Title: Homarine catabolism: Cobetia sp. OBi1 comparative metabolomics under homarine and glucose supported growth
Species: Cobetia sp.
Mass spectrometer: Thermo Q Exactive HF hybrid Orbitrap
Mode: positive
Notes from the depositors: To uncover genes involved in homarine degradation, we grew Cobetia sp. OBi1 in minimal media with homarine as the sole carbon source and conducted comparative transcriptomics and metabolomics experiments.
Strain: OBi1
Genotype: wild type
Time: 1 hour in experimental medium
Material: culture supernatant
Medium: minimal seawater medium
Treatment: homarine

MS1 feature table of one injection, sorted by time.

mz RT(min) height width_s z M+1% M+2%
227.375 9.02 2.9e4 52 - - -
128.107 9.02 2.1e4 51 - - -
357.099 9.02 1.9e4 11 - - -
71.050 9.02 1.9e4 21 - - -
96.045 9.04 1.6e5 34 - - -
139.087 9.04 2.7e4 114 - - -
354.170 9.04 2.5e4 14 - - -
361.214 9.06 1.5e5 15 1 20 -
76.104 9.06 1.2e5 13 - - -
192.058 9.06 2.8e4 16 - - -
120.056 9.06 2.6e4 31 - - -
215.089 9.06 2.6e4 6 - - -
70.041 9.06 1.9e4 6 - - -
159.113 9.06 1.8e4 8 - - -
373.096 9.07 9.3e4 13 - - -
102.056 9.07 4.9e4 16 - - -
120.096 9.07 4.8e4 13 - - -
112.051 9.07 4.4e4 153 - - -
431.149 9.07 3.6e4 12 - - -
352.260 9.07 2.9e4 45 - - -
256.105 9.07 2.8e4 59 - - -
369.135 9.07 2.7e4 34 - - -
251.223 9.07 2.4e4 9 - - -
179.064 9.07 2.0e4 16 - - -
180.109 9.07 1.8e4 6 - - -
129.077 9.07 1.8e4 6 - - -
84.045 9.09 1.9e5 8 - - -
407.172 9.09 7.5e4 14 - - -
207.028 9.09 5.8e4 9 - - -
399.191 9.09 5.4e4 10 - - -
75.097 9.09 3.8e4 13 - - -
78.046 9.09 3.6e4 10 - - -
74.024 9.09 3.5e4 13 - - -
429.154 9.09 2.7e4 14 - - -
164.141 9.09 2.3e4 8 - - -
174.149 9.09 2.3e4 8 - - -
372.090 9.09 2.2e4 7 - - -
166.054 9.10 5.2e4 12 - - -
193.050 9.10 2.8e4 6 - - -
140.107 9.10 2.4e4 17 - - -
126.103 9.10 2.1e4 14 - - -
234.134 9.10 1.9e4 24 - - -
60.058 9.12 1.5e5 5 - - -
134.082 9.12 7.2e4 15 - - -
213.037 9.12 4.0e4 8 - - -
240.105 9.12 3.8e4 9 - - -
235.081 9.12 3.0e4 68 - - -
126.078 9.12 2.9e4 63 - - -
124.112 9.12 2.8e4 15 - - -
232.069 9.12 2.7e4 12 - - -
247.050 9.12 2.7e4 12 - - -
229.073 9.12 2.5e4 8 - - -
82.053 9.12 2.5e4 66 - - -
170.072 9.12 2.3e4 12 - - -
157.097 9.12 2.3e4 11 - - -
226.072 9.12 2.1e4 9 - - -
150.113 9.12 2.0e4 11 - - -
164.137 9.12 1.9e4 10 - - -
183.074 9.13 1.4e5 16 - - -
162.090 9.13 6.2e4 10 - - -
219.146 9.13 4.6e4 16 - - -
203.111 9.13 2.5e4 15 - - -
213.160 9.13 2.3e4 65 - - -
146.154 9.13 2.0e4 21 - - -
82.538 9.13 1.8e4 7 - - -
93.058 9.15 2.9e4 13 - - -
156.139 9.15 2.1e4 7 - - -
99.092 9.15 1.9e4 16 - - -
262.166 9.16 3.2e4 14 - - -
170.118 9.16 2.7e4 42 - - -
137.108 9.16 2.3e4 20 - - -
111.040 9.16 2.2e4 19 - - -
247.167 9.16 1.8e4 28 - - -
140.037 9.16 1.8e4 12 - - -
173.092 9.18 1.7e5 13 1 8 -
131.118 9.18 7.7e4 17 - - -
233.112 9.18 4.4e4 51 - - -
272.143 9.18 3.2e4 83 - - -
199.049 9.18 2.3e4 13 - - -
708.512 9.18 2.1e4 14 - - -
143.068 9.19 5.3e4 10 - - -
147.077 9.19 2.0e4 15 - - -
251.985 9.19 1.9e4 11 - - -
143.155 9.21 7.3e4 106 - - -
212.074 9.21 4.9e4 35 - - -
180.102 9.21 1.9e4 8 - - -
168.066 9.23 4.7e4 15 - - -
216.095 9.23 3.1e4 33 - - -
536.166 9.23 2.9e4 5 - - -
144.102 9.23 2.5e4 15 - - -
219.048 9.23 2.4e4 18 - - -
174.113 9.23 2.3e4 10 - - -
105.069 9.23 2.2e4 32 - - -
129.077 9.23 2.1e4 10 - - -
150.103 9.23 2.0e4 19 - - -
100.040 9.24 2.5e4 23 - - -
152.057 9.24 2.1e4 23 - - -
244.264 9.24 2.0e4 9 - - -
154.087 9.24 1.9e4 11 - - -
416.217 9.26 3.0e4 16 - - -
273.254 9.26 2.8e4 17 - - -
135.102 9.26 1.8e4 12 - - -
278.904 9.27 2.7e4 5 - - -
227.377 9.27 1.9e4 5 - - -
316.285 9.27 1.8e4 6 - - -
71.061 9.29 1.7e5 152 - - -
182.045 9.29 4.7e4 9 - - -
245.187 9.29 3.9e4 11 - - -
99.092 9.29 1.8e4 15 - - -
171.138 9.29 1.8e4 4 - - -
187.123 9.30 1.3e5 4 - - -
196.061 9.30 3.9e4 14 - - -
338.057 9.30 2.8e4 8 - - -
230.093 9.30 2.0e4 18 - - -
348.134 9.30 2.0e4 8 - - -
301.068 9.30 1.9e4 10 - - -
108.045 9.30 1.9e4 14 - - -
157.098 9.30 1.9e4 12 - - -
164.137 9.32 2.4e4 13 - - -
97.077 9.33 1.6e5 26 - - -
106.053 9.33 3.6e4 15 - - -
227.212 9.33 2.0e4 8 - - -
290.976 9.33 1.9e4 8 - - -
178.108 9.33 1.9e4 9 - - -
243.135 9.35 3.7e4 16 - - -
257.153 9.35 1.9e4 26 - - -
131.163 9.36 6.0e4 94 - - -
275.091 9.36 3.5e4 43 - - -
95.062 9.38 8.5e4 7 - - -
275.992 9.38 6.6e4 15 - - -
115.051 9.38 3.8e4 16 - - -
231.044 9.38 3.3e4 18 - - -
291.966 9.38 2.3e4 10 - - -
340.349 9.38 2.1e4 6 - - -
436.343 9.39 3.1e4 47 - - -
166.087 9.39 2.3e4 12 - - -
343.155 9.41 2.9e4 132 - - -
97.065 9.41 2.1e4 13 - - -
218.139 9.42 8.0e4 12 - - -
235.081 9.42 2.4e4 7 - - -
94.547 9.42 2.3e4 19 - - -
106.075 9.42 2.1e4 12 - - -
240.104 9.44 3.2e4 20 - - -
146.081 9.44 2.7e4 31 - - -
137.108 9.44 2.6e4 15 - - -
358.131 9.44 1.9e4 10 - - -
144.079 9.46 1.2e5 12 - - -
377.077 9.46 3.7e4 14 - - -
167.107 9.46 2.5e4 10 - - -
429.017 9.46 2.5e4 6 - - -
135.077 9.46 2.4e4 10 - - -
114.559 9.46 2.3e4 9 - - -
246.243 9.46 2.2e4 30 - - -
335.017 9.46 2.2e4 8 - - -
186.197 9.46 1.9e4 9 - - -
536.167 9.46 1.8e4 11 - - -
285.168 9.47 2.3e4 5 - - -
400.888 9.47 2.0e4 15 - - -
144.102 9.47 2.0e4 15 - - -
132.102 9.49 1.1e5 20 - - -
201.135 9.49 5.0e4 14 - - -
451.116 9.49 4.4e4 16 - - -
93.058 9.49 2.9e4 20 - - -
152.082 9.49 2.6e4 41 - - -
75.094 9.49 2.2e4 13 - - -
71.050 9.49 2.1e4 12 - - -
60.058 9.50 1.4e5 13 - - -
95.050 9.50 4.5e4 119 - - -
145.089 9.50 3.6e4 11 - - -
244.118 9.50 3.4e4 122 - - -
68.050 9.50 2.9e4 19 - - -
89.060 9.50 2.2e4 11 - - -
98.080 9.52 2.4e4 11 - - -
337.330 9.54 2.0e4 7 - - -
156.102 9.54 2.0e4 8 - - -
136.022 9.55 5.6e4 150 - - -
261.121 9.55 4.5e4 203 - - -
163.098 9.55 3.0e4 39 - - -
243.040 9.55 2.8e4 10 - - -
111.040 9.55 2.7e4 15 - - -
158.082 9.55 2.7e4 13 - - -
338.057 9.55 2.5e4 14 - - -
166.050 9.55 2.4e4 7 - - -
202.014 9.57 3.2e4 13 - - -
173.092 9.57 2.8e4 20 - - -
357.099 9.57 2.6e4 8 - - -
202.964 9.57 2.0e4 14 - - -
187.087 9.57 2.0e4 4 - - -
96.045 9.58 1.9e5 12 - - -
85.052 9.58 5.7e4 7 - - -
160.097 9.58 2.8e4 12 - - -
203.053 9.58 2.7e4 14 - - -
147.056 9.58 2.6e4 9 - - -
137.071 9.58 2.4e4 32 - - -
140.107 9.58 2.4e4 22 - - -
126.103 9.58 2.3e4 24 - - -
352.260 9.58 2.2e4 11 - - -
260.151 9.58 1.8e4 13 - - -
95.061 9.60 1.7e5 43 - - -
119.069 9.60 1.3e5 351 - - -
